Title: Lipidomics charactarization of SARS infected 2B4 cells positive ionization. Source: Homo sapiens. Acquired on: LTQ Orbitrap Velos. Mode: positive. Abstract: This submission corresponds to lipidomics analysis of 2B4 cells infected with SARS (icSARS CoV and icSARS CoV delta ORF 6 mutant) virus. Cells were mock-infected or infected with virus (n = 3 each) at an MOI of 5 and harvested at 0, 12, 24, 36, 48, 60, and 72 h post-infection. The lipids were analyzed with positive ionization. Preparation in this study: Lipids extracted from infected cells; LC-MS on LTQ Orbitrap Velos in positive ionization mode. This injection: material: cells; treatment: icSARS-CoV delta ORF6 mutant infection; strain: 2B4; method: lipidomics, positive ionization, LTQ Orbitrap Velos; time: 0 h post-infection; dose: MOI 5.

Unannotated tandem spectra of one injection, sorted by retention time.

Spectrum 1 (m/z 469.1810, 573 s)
strong (>30%): 451.201 413.149 367.123
medium (5-30%): 450.229 245.049 335.095 319.081 317.089 384.163 173.019

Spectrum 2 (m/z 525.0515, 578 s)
strong (>30%): 270.279 133.064 119.085 184.073 472.399 281.172 179.199 195.138 155.838 235.121

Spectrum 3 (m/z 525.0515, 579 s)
strong (>30%): 507.237 506.292 433.027 508.168
medium (5-30%): 479.183 469.156 490.224 480.915 495.286 453.241

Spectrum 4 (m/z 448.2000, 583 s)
strong (>30%): 431.168 430.202
medium (5-30%): 413.157 432.086 402.154 429.274 235.044 393.101 299.114 404.178

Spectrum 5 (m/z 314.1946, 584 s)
strong (>30%): 135.079 150.062 136.083 296.156 152.033 175.075 149.060 163.074 195.101
medium (5-30%): 296.293

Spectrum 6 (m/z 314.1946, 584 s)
strong (>30%): 195.054 296.169 297.100
medium (5-30%): 253.162 241.026 268.161 279.175
weak (<5%): 258.100 149.065 286.247

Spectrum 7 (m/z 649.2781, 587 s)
strong (>30%): 530.160 614.183 632.253 576.135 558.143 514.189 588.230 532.191
medium (5-30%): 512.147 631.251

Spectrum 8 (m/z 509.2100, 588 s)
strong (>30%): 492.155 491.245 381.141
medium (5-30%): 474.129 453.189 463.222 422.202 424.160 411.235 297.143

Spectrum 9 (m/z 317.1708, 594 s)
strong (>30%): 299.122
medium (5-30%): 261.074 271.134 279.149 289.104 281.114
weak (<5%): 197.145 298.161 275.099 257.071

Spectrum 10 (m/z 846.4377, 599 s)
strong (>30%): 415.249 432.144 661.588
medium (5-30%): 828.249 829.274 629.802 397.297 291.110 810.384 755.382

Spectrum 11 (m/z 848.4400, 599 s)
strong (>30%): 830.367 663.546 831.492 649.488 813.343
medium (5-30%): 417.134 416.325 785.408 747.472 761.591

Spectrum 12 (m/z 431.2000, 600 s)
strong (>30%): 134.983 297.067 413.148 119.019
medium (5-30%): 279.057 414.184 281.068 280.056
weak (<5%): 132.992 311.112

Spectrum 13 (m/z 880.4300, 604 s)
strong (>30%): 665.352 862.411 845.446
medium (5-30%): 794.460 450.219 863.412 695.599 793.474 836.505 628.351

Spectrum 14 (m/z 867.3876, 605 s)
strong (>30%): 437.136
medium (5-30%): 453.191 849.416 850.474 607.526 832.407 585.552
weak (<5%): 807.392 823.435 682.501

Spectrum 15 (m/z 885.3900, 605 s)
strong (>30%): 454.165 625.518 453.146 455.175 799.378
medium (5-30%): 283.037 473.299 867.500 825.427 603.570

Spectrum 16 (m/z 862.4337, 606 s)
strong (>30%): 827.380 844.513 677.587 845.430
medium (5-30%): 695.320 602.659 818.493 816.460 651.609 761.483

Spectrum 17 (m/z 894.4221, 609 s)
strong (>30%): 876.373 859.502 877.391
medium (5-30%): 612.653 794.574 760.394 709.546 634.515 283.053 841.337

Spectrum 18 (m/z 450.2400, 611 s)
strong (>30%): 433.154
medium (5-30%): 432.308 383.167 394.086 415.162
weak (<5%): 433.789 299.078 431.341 393.062 298.150

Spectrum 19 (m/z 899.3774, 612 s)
strong (>30%): 899.385 881.423 639.490
medium (5-30%): 882.345 453.228 813.389 864.429 714.549 473.323 601.354

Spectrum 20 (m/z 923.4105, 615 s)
strong (>30%): 905.517 663.490 773.388 888.419
medium (5-30%): 906.574 649.546 879.391 493.176 887.493 863.519

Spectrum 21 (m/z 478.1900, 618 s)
strong (>30%): 432.192 119.023 460.176 120.013 461.191 415.166
medium (5-30%): 251.071 253.072 358.123 252.084

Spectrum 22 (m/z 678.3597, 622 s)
strong (>30%): 661.405
medium (5-30%): 493.288 660.256 184.008 643.296
weak (<5%): 662.142 573.421 632.356 177.117 648.394

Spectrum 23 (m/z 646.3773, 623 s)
strong (>30%): 559.230
medium (5-30%): 473.205 603.287 629.374 611.295 628.379 307.106 560.276 412.193 265.008

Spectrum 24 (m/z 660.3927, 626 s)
strong (>30%): 625.279 559.258 643.311 642.276
medium (5-30%): 607.236 473.208 361.174 569.344 614.410 597.175

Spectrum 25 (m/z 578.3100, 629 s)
strong (>30%): 561.271
medium (5-30%): 265.203 560.447 239.181
weak (<5%): 321.245 266.168 561.880 247.190 237.186 475.259

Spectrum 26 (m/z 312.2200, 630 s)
strong (>30%): 239.056 295.149 294.163
medium (5-30%): 183.012 267.196 277.183 256.116 165.031
weak (<5%): 290.161 266.171

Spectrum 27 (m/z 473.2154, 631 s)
strong (>30%): 307.125 221.064
medium (5-30%): 431.170 265.067 455.169 325.091 119.030 387.151 263.122 283.067

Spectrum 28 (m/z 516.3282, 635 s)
strong (>30%): 499.283 498.235
medium (5-30%): 481.297 382.134 375.234 415.195 486.224
weak (<5%): 460.250 482.189 473.263

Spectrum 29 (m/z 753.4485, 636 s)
strong (>30%): 519.285 667.324 693.385 518.274 501.342 339.213 736.523 500.251 587.380 711.407

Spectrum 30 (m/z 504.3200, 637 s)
strong (>30%): 487.269
medium (5-30%): 415.190 469.227 486.282 430.171 417.348 419.319 459.349
weak (<5%): 460.286 458.268

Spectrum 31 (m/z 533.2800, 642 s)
strong (>30%): 515.244 516.265 413.155
medium (5-30%): 412.133 236.083 308.041 235.073 398.163 399.161 119.015

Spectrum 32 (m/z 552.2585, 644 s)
strong (>30%): 534.256 137.959
medium (5-30%): 535.253 120.000 516.237 543.468 415.158 411.219 479.191
weak (<5%): 517.296

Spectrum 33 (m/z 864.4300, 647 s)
strong (>30%): 679.627 847.656 864.441 829.414 653.516
medium (5-30%): 846.852 449.283 820.460 563.654 845.937

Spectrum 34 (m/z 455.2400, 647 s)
strong (>30%): 437.260 425.183 395.182
medium (5-30%): 438.226 226.101 212.168 436.273 411.238 243.158 229.129

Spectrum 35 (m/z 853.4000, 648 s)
strong (>30%): 438.140 439.144 437.139
medium (5-30%): 836.397 654.539 835.395 853.396
weak (<5%): 668.587 793.454 818.450

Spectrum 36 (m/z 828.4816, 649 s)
strong (>30%): 629.558
medium (5-30%): 628.563 811.380 643.561 810.354 793.427 627.581 414.405
weak (<5%): 413.276 741.604

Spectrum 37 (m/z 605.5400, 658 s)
strong (>30%): 265.211 267.237 588.355
medium (5-30%): 247.221 321.279 531.547 587.309 494.249 266.200 491.100

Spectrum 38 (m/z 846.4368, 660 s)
strong (>30%): 432.203 415.243
medium (5-30%): 661.691 829.437 682.501 564.750 823.002 805.169 351.072 713.130

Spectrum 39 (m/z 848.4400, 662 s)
strong (>30%): 747.534 830.384 831.475 649.567
medium (5-30%): 416.264 417.201 415.211 761.479 663.550 222.079

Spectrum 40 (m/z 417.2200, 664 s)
strong (>30%): 119.052 120.040
medium (5-30%): 297.088 121.043 296.096 126.987 279.061 295.083
weak (<5%): 399.179 133.012

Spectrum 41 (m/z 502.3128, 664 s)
strong (>30%): 485.314
medium (5-30%): 484.297 429.277 415.243 373.093 361.231 467.327
weak (<5%): 372.281 456.265 447.263

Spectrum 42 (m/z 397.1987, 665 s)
strong (>30%): 119.033
medium (5-30%): 263.090 283.099 133.026 327.114
weak (<5%): 277.059 379.169 247.069 199.056 351.229

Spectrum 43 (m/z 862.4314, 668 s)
strong (>30%): 677.643 844.415 827.463 845.448
medium (5-30%): 651.579 833.901 786.394 655.704 775.508 818.580

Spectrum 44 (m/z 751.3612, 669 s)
strong (>30%): 517.244 665.312 499.252 585.269
medium (5-30%): 691.284 603.285 369.140 543.231 707.355 709.287

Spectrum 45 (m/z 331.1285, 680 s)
strong (>30%): 275.049 174.976 231.025 313.152
medium (5-30%): 83.043 312.193 227.027 181.018 331.126
weak (<5%): 303.142

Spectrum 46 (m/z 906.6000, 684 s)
strong (>30%): 605.600 888.458
medium (5-30%): 646.554 889.437 871.399 819.627 821.446 808.680 875.232 857.584

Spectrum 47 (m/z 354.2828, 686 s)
strong (>30%): 103.041 175.056 337.146
weak (<5%): 119.031

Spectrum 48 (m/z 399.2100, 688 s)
strong (>30%): 119.026 279.067
medium (5-30%): 381.176 261.050 263.085 129.015 299.133 133.013
weak (<5%): 329.134 119.901

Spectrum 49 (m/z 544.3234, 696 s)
strong (>30%): 527.266 526.260 403.232
medium (5-30%): 514.277 500.251 509.263 457.212 468.318 439.263 535.528

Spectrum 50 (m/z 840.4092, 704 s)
strong (>30%): 655.567 823.408
medium (5-30%): 571.266 307.126 822.611 654.600 737.344
weak (<5%): 656.248 653.552 805.419

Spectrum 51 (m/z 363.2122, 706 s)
strong (>30%): 333.192 307.094 293.102 345.181 317.201
medium (5-30%): 263.078 249.111 335.174 363.214 195.094

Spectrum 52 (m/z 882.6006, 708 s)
strong (>30%): 795.507 865.497 864.387 622.587 847.448
medium (5-30%): 697.446 796.523 623.615 839.372 683.636

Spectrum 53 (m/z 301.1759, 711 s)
strong (>30%): 283.104
medium (5-30%): 255.101 245.035 273.120 265.108 241.098 282.167 259.127 217.129
weak (<5%): 243.071

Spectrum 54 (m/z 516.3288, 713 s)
strong (>30%): 499.268
medium (5-30%): 373.130 498.270 460.229 481.213 507.402 516.333 119.022 470.322 414.182

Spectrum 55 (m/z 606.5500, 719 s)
strong (>30%): 597.557
medium (5-30%): 541.416 265.229 266.233 589.302 267.234 588.453 598.388 571.308 575.765

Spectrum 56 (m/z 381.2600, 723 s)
strong (>30%): 363.211 185.057 280.125
medium (5-30%): 279.095 281.136 335.183 364.182 345.181 325.127 321.201

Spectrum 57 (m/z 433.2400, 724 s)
strong (>30%): 119.085
medium (5-30%): 253.132 165.065 299.137 177.090 283.142
weak (<5%): 98.984 147.055 135.055 149.070

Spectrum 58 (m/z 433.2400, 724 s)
strong (>30%): 119.037 253.098 283.074 416.181
medium (5-30%): 415.190 299.081 320.866 322.912 363.143 377.108

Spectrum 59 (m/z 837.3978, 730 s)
strong (>30%): 751.329 585.268
medium (5-30%): 603.256 652.555 777.330 543.222 517.241
weak (<5%): 793.345 752.018 651.549

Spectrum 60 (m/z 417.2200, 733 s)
strong (>30%): 119.049 120.039 399.179
medium (5-30%): 297.082 121.036 296.064 400.221 279.070 361.128 126.978

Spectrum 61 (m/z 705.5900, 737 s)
strong (>30%): 183.986
medium (5-30%): 688.433 687.462 291.160 184.934
weak (<5%): 645.449 670.318 186.056

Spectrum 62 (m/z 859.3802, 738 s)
strong (>30%): 859.389
medium (5-30%): 817.338 841.371 673.514 283.054 674.554 842.436 599.504 773.441
weak (<5%): 607.318

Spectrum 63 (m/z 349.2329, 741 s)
strong (>30%): 279.122 249.115
medium (5-30%): 331.197 321.202 319.200
weak (<5%): 261.104 221.113 286.255 303.161 179.022

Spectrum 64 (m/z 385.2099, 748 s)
strong (>30%): 349.233
medium (5-30%): 385.209 249.145 285.121 279.155 331.222
weak (<5%): 221.150 297.166 261.145 319.223

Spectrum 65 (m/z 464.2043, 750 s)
strong (>30%): 447.201 446.220
medium (5-30%): 442.753 408.197 429.297 317.208 404.162 387.178
weak (<5%): 418.221 428.177

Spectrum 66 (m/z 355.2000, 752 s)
strong (>30%): 319.222 249.144 221.150
medium (5-30%): 355.198 215.043 285.121
weak (<5%): 291.228 179.067 267.155 285.008

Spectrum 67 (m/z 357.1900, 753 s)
strong (>30%): 319.222 249.145 221.150
medium (5-30%): 320.226 217.040 287.118 321.229 291.228
weak (<5%): 179.067 250.148

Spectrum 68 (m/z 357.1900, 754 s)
strong (>30%): 319.240
medium (5-30%): 287.132 320.230 321.232
weak (<5%): 339.211 249.158 286.141 217.045

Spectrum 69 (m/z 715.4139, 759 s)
strong (>30%): 319.162 698.339
medium (5-30%): 697.322 221.087 680.316 249.140
weak (<5%): 656.541 685.555 617.493 669.288

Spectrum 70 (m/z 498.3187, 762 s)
strong (>30%): 480.243 422.119 272.028 273.043 481.219 413.196
medium (5-30%): 421.164 452.252 462.237 442.183

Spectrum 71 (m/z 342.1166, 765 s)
strong (>30%): 133.022 324.156 266.077
medium (5-30%): 151.008 323.179 178.024 98.041 116.013 97.016 281.126

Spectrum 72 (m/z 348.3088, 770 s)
strong (>30%): 348.311
medium (5-30%): 256.229 330.229 300.271 166.071
weak (<5%): 292.128 331.208 122.034 260.281 268.303

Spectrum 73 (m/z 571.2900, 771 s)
strong (>30%): 326.152 327.138 286.104 285.104 287.115 135.015 325.151 328.169 329.179 136.010

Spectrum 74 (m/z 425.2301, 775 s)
strong (>30%): 119.024
medium (5-30%): 215.026 275.089 291.084 132.975 161.059 187.045 141.005 233.039 407.206

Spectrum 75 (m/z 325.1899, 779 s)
strong (>30%): 135.023 269.087 307.172
medium (5-30%): 173.036
weak (<5%): 191.067 293.117 289.212 297.119 283.151 279.138

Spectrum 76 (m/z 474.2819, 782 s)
strong (>30%): 415.196 457.235 456.233
medium (5-30%): 465.403 418.183 438.254 365.238 439.227 304.245 404.225

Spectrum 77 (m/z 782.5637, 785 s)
strong (>30%): 723.517 184.014
medium (5-30%): 765.440 599.522 724.482 764.399
weak (<5%): 747.491 628.574 722.381 641.617

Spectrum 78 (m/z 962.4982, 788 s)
strong (>30%): 777.404 493.263
medium (5-30%): 945.533
weak (<5%): 209.068 944.674 778.572 737.393 927.461

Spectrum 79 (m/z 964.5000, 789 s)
strong (>30%): 779.418 947.488 494.276 495.228 493.251 778.409
medium (5-30%): 946.569 929.532
weak (<5%): 777.466 838.289

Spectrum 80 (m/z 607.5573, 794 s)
strong (>30%): 590.370 589.340
medium (5-30%): 551.350 572.331 561.304 577.334 591.395 547.342 499.138 544.428

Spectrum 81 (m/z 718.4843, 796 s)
strong (>30%): 183.979 577.516
medium (5-30%): 701.427 700.310
weak (<5%): 683.441 658.443 478.271 533.449 482.362

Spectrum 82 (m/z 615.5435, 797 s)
strong (>30%): 479.234 312.248 598.331 433.343
medium (5-30%): 597.321 286.232 304.242 555.361 330.266 585.222

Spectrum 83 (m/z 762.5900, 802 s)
strong (>30%): 184.072
medium (5-30%): 185.076 186.077
weak (<5%): 124.999

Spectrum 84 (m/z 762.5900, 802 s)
strong (>30%): 183.989 577.510
medium (5-30%): 184.977 745.469 185.989 744.427 727.412
weak (<5%): 621.476 719.437 378.309

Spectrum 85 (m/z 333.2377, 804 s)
strong (>30%): 315.181 233.104 263.128
medium (5-30%): 303.199 127.025 277.133 287.217 314.250 305.144 297.233

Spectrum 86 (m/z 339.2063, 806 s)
strong (>30%): 283.120
medium (5-30%): 321.197 295.159 239.104 303.228 277.157 269.102 279.144
weak (<5%): 265.191 253.094

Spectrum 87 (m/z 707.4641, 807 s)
strong (>30%): 690.417 647.418
medium (5-30%): 677.257 689.727 184.002
weak (<5%): 691.208 606.295 648.290 678.039 185.053

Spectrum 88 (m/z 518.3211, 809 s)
strong (>30%): 183.995 500.307
medium (5-30%): 501.321
weak (<5%): 461.203 499.504 462.211 124.921 483.255

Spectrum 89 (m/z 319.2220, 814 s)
strong (>30%): 249.121
medium (5-30%): 301.155 221.136 291.207 263.119
weak (<5%): 273.165 151.038 237.084 207.047 277.147

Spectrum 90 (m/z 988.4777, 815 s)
strong (>30%): 928.615 971.627 803.412
medium (5-30%): 519.211 493.240 970.839 927.591 737.393
weak (<5%): 972.456 926.600

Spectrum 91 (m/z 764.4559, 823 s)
strong (>30%): 729.352 271.014 747.475
medium (5-30%): 156.949 704.461 721.405 384.966 623.489 499.121
weak (<5%): 687.351

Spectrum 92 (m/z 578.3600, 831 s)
strong (>30%): 578.357 560.345
medium (5-30%): 324.158 561.329
weak (<5%): 522.317 543.279 281.108 265.183 195.047 342.126

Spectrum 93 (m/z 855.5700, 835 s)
strong (>30%): 838.526 795.551 837.593
medium (5-30%): 794.611
weak (<5%): 839.225 793.563 291.192 796.470 335.227 309.161

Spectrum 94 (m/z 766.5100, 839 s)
strong (>30%): 749.450 706.493
medium (5-30%): 625.539 705.506
weak (<5%): 750.189 707.534 291.188 184.018 335.219

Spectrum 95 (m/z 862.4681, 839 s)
strong (>30%): 827.435
medium (5-30%): 845.609 844.630 677.476
weak (<5%): 775.583 726.478 826.418 828.177 776.507 792.060

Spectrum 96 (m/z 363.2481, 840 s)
strong (>30%): 303.207
medium (5-30%): 293.173 331.209 345.174
weak (<5%): 233.127 263.155 307.110 195.089

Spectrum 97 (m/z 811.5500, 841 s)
strong (>30%): 794.500 751.500 793.589
medium (5-30%): 750.564
weak (<5%): 795.185 752.243 183.989 749.504 291.171 335.203

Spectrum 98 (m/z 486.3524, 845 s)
strong (>30%): 399.220
medium (5-30%): 469.267 468.296 386.218 450.283 385.284
weak (<5%): 456.185 387.231 292.202 477.886

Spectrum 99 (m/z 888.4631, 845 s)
strong (>30%): 493.250 777.389 703.365
medium (5-30%): 737.283 871.505 569.303 419.187
weak (<5%): 870.650 853.508 209.170

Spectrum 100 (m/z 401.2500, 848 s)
strong (>30%): 301.146 300.149
medium (5-30%): 299.146 199.031 201.034 200.042
weak (<5%): 383.219 345.127
